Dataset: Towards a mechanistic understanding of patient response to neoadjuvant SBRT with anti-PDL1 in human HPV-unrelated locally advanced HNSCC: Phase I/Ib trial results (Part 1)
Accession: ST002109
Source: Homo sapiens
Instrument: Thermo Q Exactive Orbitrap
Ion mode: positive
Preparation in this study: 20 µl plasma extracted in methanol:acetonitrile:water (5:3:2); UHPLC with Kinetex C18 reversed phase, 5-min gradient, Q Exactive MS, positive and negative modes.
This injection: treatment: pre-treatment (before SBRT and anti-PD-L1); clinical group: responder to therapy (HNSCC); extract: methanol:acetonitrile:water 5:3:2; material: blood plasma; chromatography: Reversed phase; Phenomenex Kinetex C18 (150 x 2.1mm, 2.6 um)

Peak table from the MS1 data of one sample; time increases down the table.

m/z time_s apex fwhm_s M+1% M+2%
211.169 114 7.7e4 2 - -
177.127 115 2.6e5 2 - -
163.075 115 2.1e5 2 - -
268.190 115 1.9e5 2 - -
98.985 115 1.8e5 3 - -
122.097 115 1.1e5 5 - -
149.060 115 9.5e4 3 - -
117.070 115 8.5e4 2 - -
171.138 115 8.2e4 5 - -
150.128 115 7.2e4 11 - -
127.075 115 6.8e4 5 - -
179.106 115 5.8e4 3 - -
299.258 115 5.7e4 8 - -
490.207 115 5.1e4 6 - -
129.127 115 5.0e4 3 - -
328.248 115 2.9e5 2 - -
542.323 115 2.7e5 4 - -
480.344 115 2.4e5 7 29 -
81.046 115 2.1e5 12 - -
468.308 115 2.1e5 3 26 -
556.173 115 1.9e5 7 - -
363.216 115 1.8e5 2 - -
140.011 115 1.7e5 3 - -
568.135 115 1.6e5 2 - -
155.047 115 1.6e5 2 - -
105.043 115 1.6e5 14 - -
786.653 115 1.6e5 3 - -
480.213 115 1.5e5 2 - -
171.076 115 1.3e5 12 - -
841.340 115 1.2e5 5 - -
508.340 115 1.1e5 3 - -
125.000 115 1.1e5 2 - -
264.090 115 9.6e4 12 - -
570.355 115 8.7e4 3 - -
810.411 115 8.5e4 5 - -
298.082 115 8.5e4 6 - -
622.407 115 8.1e4 4 - -
269.211 115 7.9e4 4 - -
610.183 115 7.6e4 7 - -
281.247 115 7.4e4 7 - -
